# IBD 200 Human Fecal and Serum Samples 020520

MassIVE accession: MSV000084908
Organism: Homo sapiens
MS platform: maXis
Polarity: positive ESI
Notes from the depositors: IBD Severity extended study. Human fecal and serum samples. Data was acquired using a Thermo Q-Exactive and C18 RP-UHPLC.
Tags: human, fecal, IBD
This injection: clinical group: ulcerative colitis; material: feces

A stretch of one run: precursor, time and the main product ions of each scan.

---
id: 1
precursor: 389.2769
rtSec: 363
mz: [105.070, 107.085, 109.102, 119.086, 131.086, 133.101, 145.101, 147.117, 148.121, 157.102, 159.117, 161.133, 171.116, 197.133, 199.148, 211.149, 213.164, 307.243, 325.252, 326.256, 335.236, 353.247]
intensity: [18, 16, 11, 20, 11, 20, 49, 100, 12, 15, 21, 17, 13, 20, 31, 21, 32, 24, 63, 15, 14, 20]

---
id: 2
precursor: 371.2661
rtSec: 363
mz: [91.054, 93.070, 105.070, 107.086, 119.086, 133.101, 145.101, 147.117, 148.120, 157.102, 159.118, 161.133, 171.116, 173.133, 185.133, 187.149, 197.135, 199.149, 211.148, 213.163, 307.242, 325.254]
intensity: [11, 12, 25, 14, 26, 18, 73, 100, 14, 19, 28, 19, 11, 11, 11, 11, 14, 42, 15, 17, 15, 33]

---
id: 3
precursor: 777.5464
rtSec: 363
mz: [325.252, 326.255, 335.237, 353.248, 354.252, 371.258, 372.261, 373.269, 389.268, 390.273]
intensity: [22, 6, 2, 10, 3, 100, 28, 7, 24, 6]

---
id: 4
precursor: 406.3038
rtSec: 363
mz: [105.070, 131.086, 133.101, 145.101, 147.117, 148.122, 161.131, 165.127, 173.135, 187.146, 199.148, 211.148, 213.163, 231.174, 295.203, 307.242, 325.254, 326.258, 335.236, 353.248, 371.258, 372.265]
intensity: [8, 6, 12, 24, 57, 10, 10, 10, 7, 7, 15, 8, 10, 6, 6, 22, 100, 17, 22, 24, 32, 7]

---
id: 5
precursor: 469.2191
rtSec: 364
mz: [123.041, 137.057, 181.084, 197.078, 209.081, 237.144, 399.200, 407.205, 409.213, 411.250, 412.254, 413.258, 427.218, 429.221, 429.263, 433.233, 434.234, 436.224, 445.223, 446.232, 447.238, 467.262]
intensity: [5, 9, 6, 5, 6, 6, 4, 5, 8, 46, 18, 7, 33, 5, 6, 100, 16, 7, 45, 8, 5, 7]

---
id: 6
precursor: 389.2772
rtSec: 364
mz: [105.070, 107.086, 109.102, 119.086, 133.102, 145.101, 147.117, 148.120, 157.101, 159.118, 161.133, 171.117, 185.133, 197.133, 199.149, 211.148, 213.164, 307.241, 325.253, 326.255, 335.238, 353.248]
intensity: [21, 18, 11, 25, 21, 53, 100, 12, 15, 23, 18, 13, 12, 18, 32, 16, 33, 22, 61, 13, 14, 19]

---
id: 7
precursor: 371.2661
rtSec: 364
mz: [93.070, 105.070, 107.085, 119.086, 131.087, 133.103, 145.102, 147.117, 157.103, 159.115, 161.132, 169.100, 171.117, 173.133, 185.132, 197.133, 199.149, 211.149, 213.165, 225.163, 307.240, 325.252]
intensity: [12, 28, 20, 23, 10, 14, 61, 100, 16, 17, 14, 14, 13, 11, 10, 29, 43, 12, 29, 11, 19, 38]

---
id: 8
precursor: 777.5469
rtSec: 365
mz: [123.041, 229.160, 325.252, 326.257, 353.250, 354.255, 371.258, 372.262, 373.269, 389.267, 390.270, 437.192]
intensity: [2, 2, 23, 4, 9, 3, 100, 28, 5, 29, 7, 2]

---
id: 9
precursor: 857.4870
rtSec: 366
mz: [197.076, 295.152, 377.246, 408.237, 411.251, 425.217, 432.938, 433.228, 434.231, 437.197, 469.209, 469.279, 470.210, 471.204, 487.193, 768.550, 815.489, 817.482]
intensity: [5, 5, 4, 4, 14, 5, 4, 29, 5, 5, 100, 8, 25, 18, 4, 4, 4, 9]

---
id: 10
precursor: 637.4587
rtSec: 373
mz: [133.104, 147.112, 149.135, 166.130, 177.128, 179.064, 191.142, 209.076, 221.154, 255.210, 256.212, 259.200, 273.222, 293.134, 301.220, 302.217, 309.170, 319.227, 320.229, 391.210, 499.165]
intensity: [9, 6, 6, 6, 7, 6, 7, 6, 6, 20, 7, 6, 71, 5, 28, 6, 6, 100, 27, 6, 8]

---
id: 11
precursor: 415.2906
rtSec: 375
mz: [95.085, 107.089, 109.102, 119.085, 149.135, 153.089, 159.117, 195.135, 231.183, 321.255, 357.279, 395.226, 396.236, 413.230]
intensity: [63, 58, 68, 69, 45, 36, 49, 42, 35, 35, 45, 100, 62, 60]

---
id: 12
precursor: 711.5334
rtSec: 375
mz: [137.058, 153.090, 163.149, 207.101, 215.182, 221.157, 233.113, 243.219, 247.168, 262.203, 275.199, 309.127, 319.226, 321.258, 337.196, 339.271, 340.264, 357.279, 358.283, 385.177, 431.247, 449.249]
intensity: [5, 4, 6, 4, 10, 10, 6, 6, 8, 5, 6, 5, 10, 7, 5, 6, 5, 100, 29, 5, 5, 7]

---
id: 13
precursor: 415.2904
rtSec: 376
mz: [81.070, 83.058, 107.084, 119.084, 123.081, 133.100, 135.117, 147.119, 149.132, 153.091, 163.110, 195.140, 215.175, 221.152, 229.199, 235.059, 261.186, 357.273, 358.285, 395.220, 413.234]
intensity: [49, 33, 50, 32, 37, 31, 39, 38, 39, 77, 39, 49, 49, 69, 37, 33, 55, 78, 56, 44, 100]

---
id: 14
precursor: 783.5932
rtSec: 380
mz: [182.089, 299.149, 337.257, 338.259, 339.271, 355.265, 356.263, 357.279, 358.278, 373.272, 374.272, 375.288, 493.208]
intensity: [6, 5, 12, 6, 11, 56, 19, 100, 19, 67, 9, 8, 5]

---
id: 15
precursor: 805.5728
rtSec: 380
mz: [345.159, 413.265, 414.267, 415.281, 416.291, 449.254]
intensity: [2, 100, 28, 16, 7, 2]

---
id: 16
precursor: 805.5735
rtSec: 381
mz: [123.042, 209.080, 233.072, 237.107, 413.266, 414.268, 415.282]
intensity: [5, 6, 5, 6, 100, 27, 33]

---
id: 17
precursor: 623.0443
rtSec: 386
mz: [289.944, 291.937, 331.956, 351.959, 393.973, 395.967, 413.978, 415.973, 455.988, 457.983, 475.995, 477.988, 478.990, 540.006, 541.011, 558.018, 602.019]
intensity: [6, 4, 12, 7, 17, 5, 11, 10, 13, 5, 16, 35, 5, 100, 13, 28, 4]

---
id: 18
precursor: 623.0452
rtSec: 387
mz: [269.937, 289.943, 331.953, 351.962, 353.954, 393.970, 395.964, 413.977, 415.973, 455.990, 457.986, 475.992, 477.989, 540.005, 541.007, 558.018]
intensity: [5, 5, 7, 8, 5, 15, 5, 12, 10, 18, 8, 19, 39, 100, 11, 31]

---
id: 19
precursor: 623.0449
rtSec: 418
mz: [331.952, 351.961, 353.951, 373.964, 393.972, 413.976, 415.974, 455.987, 457.982, 475.994, 477.990, 478.992, 540.006, 541.007, 558.017]
intensity: [11, 8, 4, 5, 16, 11, 11, 18, 5, 19, 36, 6, 100, 14, 32]

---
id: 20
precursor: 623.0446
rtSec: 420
mz: [331.958, 333.949, 351.966, 353.953, 393.972, 413.975, 415.971, 455.986, 457.982, 475.994, 477.989, 478.991, 540.006, 541.010, 558.016, 559.025]
intensity: [10, 4, 7, 5, 18, 9, 12, 20, 6, 18, 33, 5, 100, 9, 31, 4]

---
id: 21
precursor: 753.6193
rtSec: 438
mz: [95.089, 123.041, 135.120, 177.168, 191.179, 195.139, 209.154, 223.170, 237.184, 245.226, 249.188, 263.204, 277.214, 295.155, 323.173, 323.275, 324.275, 337.171, 341.283, 342.287, 359.296, 360.298]
intensity: [5, 6, 7, 4, 6, 10, 5, 9, 4, 7, 6, 6, 7, 6, 5, 14, 6, 5, 23, 5, 100, 19]

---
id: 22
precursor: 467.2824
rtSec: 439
mz: [90.977, 97.066, 98.984, 136.049, 155.011, 177.087, 195.103, 197.079, 205.165, 219.097, 237.106, 253.104, 267.121, 293.130, 321.207, 421.269, 422.274, 465.211, 465.247, 465.326, 467.287]
intensity: [6, 5, 11, 6, 7, 6, 6, 5, 6, 5, 10, 6, 8, 5, 5, 100, 11, 6, 13, 5, 7]

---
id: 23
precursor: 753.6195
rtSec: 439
mz: [109.102, 149.132, 161.135, 163.149, 169.123, 177.163, 181.123, 191.178, 195.137, 203.187, 209.152, 235.168, 237.111, 245.230, 249.184, 263.198, 277.210, 323.274, 341.283, 359.295, 360.298, 361.298]
intensity: [12, 5, 6, 6, 5, 8, 6, 5, 8, 4, 6, 5, 5, 10, 7, 4, 5, 13, 12, 100, 22, 6]

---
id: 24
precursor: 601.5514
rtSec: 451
mz: [95.088, 97.064, 109.102, 111.081, 115.077, 121.100, 135.116, 139.111, 149.134, 151.150, 153.124, 167.143, 181.157, 185.154, 195.175, 199.168, 247.243, 265.254, 266.254, 283.263, 284.267, 345.232]
intensity: [16, 23, 12, 11, 17, 11, 17, 26, 21, 15, 17, 13, 14, 16, 12, 16, 64, 76, 13, 100, 20, 17]

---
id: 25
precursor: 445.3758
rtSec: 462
mz: [109.103, 137.099, 153.095, 165.054, 165.091, 166.095, 179.071, 279.170]
intensity: [6, 8, 5, 11, 100, 14, 5, 5]

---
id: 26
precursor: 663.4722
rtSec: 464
mz: [123.041, 135.080, 136.064, 181.082, 196.069, 209.089, 295.158, 321.241, 343.222, 344.226, 663.469]
intensity: [7, 6, 8, 6, 6, 6, 5, 9, 100, 13, 35]

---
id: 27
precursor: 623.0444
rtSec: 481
mz: [125.991, 269.939, 289.943, 290.929, 331.957, 333.948, 351.962, 393.974, 413.977, 415.974, 455.985, 457.987, 475.993, 477.990, 478.990, 540.007, 541.010, 558.019]
intensity: [4, 5, 5, 5, 8, 4, 7, 17, 10, 10, 19, 6, 20, 33, 6, 100, 11, 33]

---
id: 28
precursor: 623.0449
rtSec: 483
mz: [125.992, 269.939, 331.957, 351.961, 353.954, 373.968, 393.970, 395.967, 413.979, 414.969, 415.972, 455.988, 457.981, 475.990, 477.991, 540.006, 541.009, 558.021]
intensity: [4, 5, 10, 8, 4, 4, 16, 4, 13, 4, 11, 14, 5, 17, 35, 100, 16, 28]

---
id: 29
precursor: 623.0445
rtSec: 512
mz: [289.945, 331.955, 349.965, 351.963, 353.954, 373.961, 393.971, 413.980, 415.973, 455.987, 457.983, 475.993, 477.993, 540.007, 541.009, 558.015, 559.019]
intensity: [8, 7, 4, 9, 5, 5, 16, 13, 16, 25, 9, 22, 33, 100, 10, 34, 5]

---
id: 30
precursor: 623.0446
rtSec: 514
mz: [289.943, 331.955, 351.960, 373.970, 393.970, 395.971, 413.975, 415.971, 455.988, 475.994, 477.990, 540.006, 541.005, 558.014]
intensity: [5, 7, 6, 5, 14, 4, 11, 9, 22, 18, 36, 100, 12, 30]
